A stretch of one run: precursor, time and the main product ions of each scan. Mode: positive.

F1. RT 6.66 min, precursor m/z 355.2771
strong (>30%): 355.2802
medium (5-30%): 109.1033 113.0785 149.0427 149.0622 170.1006 174.1427 185.1292 195.1071 210.0277 226.1530 236.0557 310.2528 353.6550

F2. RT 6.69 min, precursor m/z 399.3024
strong (>30%): 94.1261 115.9647 122.0987 149.1304 151.1106 183.0611 190.2285 212.1012 226.1233 246.8303 258.9328 283.2693 302.1973 356.2278

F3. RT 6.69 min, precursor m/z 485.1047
strong (>30%): 162.9024 175.1451 177.9138 181.9425 182.0902 194.9350 211.0676 228.1391 286.1103 351.1409 419.2801 428.0718 483.2754 483.3847

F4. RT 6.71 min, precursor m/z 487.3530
strong (>30%): 487.3562
medium (5-30%): 116.0675 136.9313 178.1288 236.1292 254.1507 262.8579 310.2074 320.2252 354.7302 358.8243 383.1686 485.1100 485.3326

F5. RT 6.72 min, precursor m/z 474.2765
strong (>30%): 121.0146 122.0942 147.1214 148.1063 155.0827 163.9786 176.1315 184.8859 202.1222 203.1195 238.1473 242.1194 352.1409 472.3316

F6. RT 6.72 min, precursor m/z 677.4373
strong (>30%): 188.1068 238.1521 270.9937 312.2545 329.1986 358.9412 407.8817 418.2534 439.1830 464.9095 482.7719 490.3143 604.4029 677.4346

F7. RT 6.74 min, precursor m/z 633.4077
strong (>30%): 633.4168
medium (5-30%): 114.9892 216.9750 219.1412 226.9527 267.1409 339.9559 361.2484 402.6643 430.1778 452.8093 519.3656 533.5727 587.4166

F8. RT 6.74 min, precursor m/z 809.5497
strong (>30%): 491.4117 809.5607
medium (5-30%): 107.9711 175.1052 203.0710 291.1412 392.2445 450.0352 471.8699 475.2744 519.3338 607.0179 732.2432 795.4009

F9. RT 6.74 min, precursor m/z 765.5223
strong (>30%): 765.5283
medium (5-30%): 119.0888 283.2586 288.9244 360.2088 367.0138 394.7635 405.2485 558.7353 600.5866 606.2581 705.9843 763.4922 763.5505

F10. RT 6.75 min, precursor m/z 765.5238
strong (>30%): 765.5323
medium (5-30%): 201.1101 259.1755 282.1674 303.1764 383.1912 411.3249 435.1122 438.8026 520.9312 658.4901 690.0350 698.8729 700.1258

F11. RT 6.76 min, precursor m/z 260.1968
strong (>30%): 160.1044 185.1237 244.1656 245.1776 260.2006
medium (5-30%): 114.9592 171.1012 177.0410 180.9366 198.0032 199.1447 206.8549 209.1226 229.1466

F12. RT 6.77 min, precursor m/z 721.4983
strong (>30%): 721.5040
medium (5-30%): 184.8746 376.8745 429.2532 565.4023
weak (<5%): 288.9140 309.1315 359.9290 373.1473 525.2770 525.3032 527.8088 544.0969 648.6291

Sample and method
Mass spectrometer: maXis
Preparation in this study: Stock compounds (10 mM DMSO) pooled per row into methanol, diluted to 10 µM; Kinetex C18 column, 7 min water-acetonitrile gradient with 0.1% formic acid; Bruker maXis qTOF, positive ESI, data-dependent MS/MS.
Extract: methanol
Run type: standard
Dose: 10 µM
Study: NIH Pharmacologically Active Library
